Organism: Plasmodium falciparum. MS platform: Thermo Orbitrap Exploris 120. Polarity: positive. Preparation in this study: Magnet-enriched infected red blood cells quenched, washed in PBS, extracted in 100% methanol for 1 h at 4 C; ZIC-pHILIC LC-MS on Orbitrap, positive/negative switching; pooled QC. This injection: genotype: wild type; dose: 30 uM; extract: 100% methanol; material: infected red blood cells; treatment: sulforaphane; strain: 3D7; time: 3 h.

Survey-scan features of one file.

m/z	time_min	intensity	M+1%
496.340	3.24	1.9e6	29
680.874	3.24	9.7e5	-
660.599	3.24	8.6e5	-
671.523	3.24	7.3e5	-
717.561	3.24	6.3e5	-
254.102	3.24	5.7e5	-
228.196	3.25	2.3e6	-
480.345	3.25	2.1e6	29
87.177	3.25	2.0e6	-
838.560	3.25	5.5e5	-
732.588	3.25	5.4e5	-
647.410	3.25	4.8e5	-
466.329	3.27	1.7e6	27
636.603	3.27	1.0e6	-
666.086	3.27	1.0e6	-
715.005	3.27	9.0e5	-
89.060	3.27	6.7e5	-
408.199	3.27	4.9e5	-
738.582	3.27	4.5e5	-
454.293	3.27	4.2e5	-
640.406	3.28	1.4e6	56
627.899	3.28	9.5e5	-
646.631	3.28	7.5e5	-
757.622	3.28	5.7e5	-
354.337	3.28	4.4e5	-
658.315	3.30	9.2e5	90
636.312	3.30	7.1e5	-
685.655	3.30	6.7e5	-
654.114	3.31	1.1e6	-
680.729	3.31	1.0e6	-
277.104	3.31	1.0e6	-
761.529	3.31	9.9e5	-
482.361	3.31	9.4e5	-
724.679	3.31	8.3e5	-
452.314	3.31	6.1e5	-
214.180	3.31	5.6e5	-
276.196	3.31	4.0e5	-
760.501	3.33	8.2e5	-
711.450	3.33	5.3e5	-
707.046	3.33	3.9e5	-
87.177	3.34	1.8e6	-
86.953	3.34	1.3e6	-
432.280	3.34	1.1e6	-
240.087	3.34	9.8e5	-
237.170	3.34	9.5e5	-
640.315	3.34	7.5e5	-
758.525	3.34	7.1e5	-
644.500	3.34	7.0e5	-
676.609	3.34	6.9e5	-
761.517	3.34	6.3e5	-
90.410	3.34	3.5e5	-
75.613	3.36	1.7e6	-
761.542	3.36	1.5e6	-
333.145	3.36	6.5e5	-
315.134	3.37	1.7e6	-
212.164	3.37	1.6e6	-
689.334	3.37	1.6e6	-
387.036	3.37	1.4e6	-
671.825	3.37	1.2e6	-
227.677	3.37	1.1e6	-
680.428	3.37	9.7e5	-
230.175	3.37	8.2e5	-
526.372	3.37	7.5e5	-
693.839	3.37	7.1e5	-
660.508	3.37	6.8e5	-
592.309	3.37	6.7e5	-
781.593	3.37	4.5e5	-
608.340	3.37	4.0e5	-
256.175	3.39	2.2e6	-
242.102	3.39	2.1e6	-
500.272	3.39	2.1e6	-
193.143	3.39	1.3e6	-
393.223	3.39	1.2e6	-
825.570	3.39	1.2e6	-
475.326	3.39	1.2e6	-
231.170	3.39	1.0e6	-
371.265	3.40	1.7e6	-
395.215	3.40	1.1e6	-
442.266	3.40	8.7e5	-
162.149	3.40	4.3e5	-
195.123	3.42	1.4e6	-
259.165	3.42	8.7e5	-
732.609	3.43	1.6e6	-
209.165	3.43	5.8e5	-
247.166	3.43	4.6e5	-
79.614	3.43	3.3e5	-
82.953	3.45	1.5e6	-
338.342	3.45	8.7e5	-
418.291	3.45	5.9e5	-
823.605	3.45	5.5e5	-
880.591	3.46	6.7e5	-
766.559	3.46	6.2e5	-
777.562	3.46	6.0e5	-
837.547	3.46	4.8e5	-
348.773	3.48	1.5e6	46
78.287	3.48	3.2e5	-
80.037	3.48	3.1e5	-
172.116	3.48	2.5e5	-
82.729	3.49	6.8e5	-
198.076	3.49	4.9e5	-
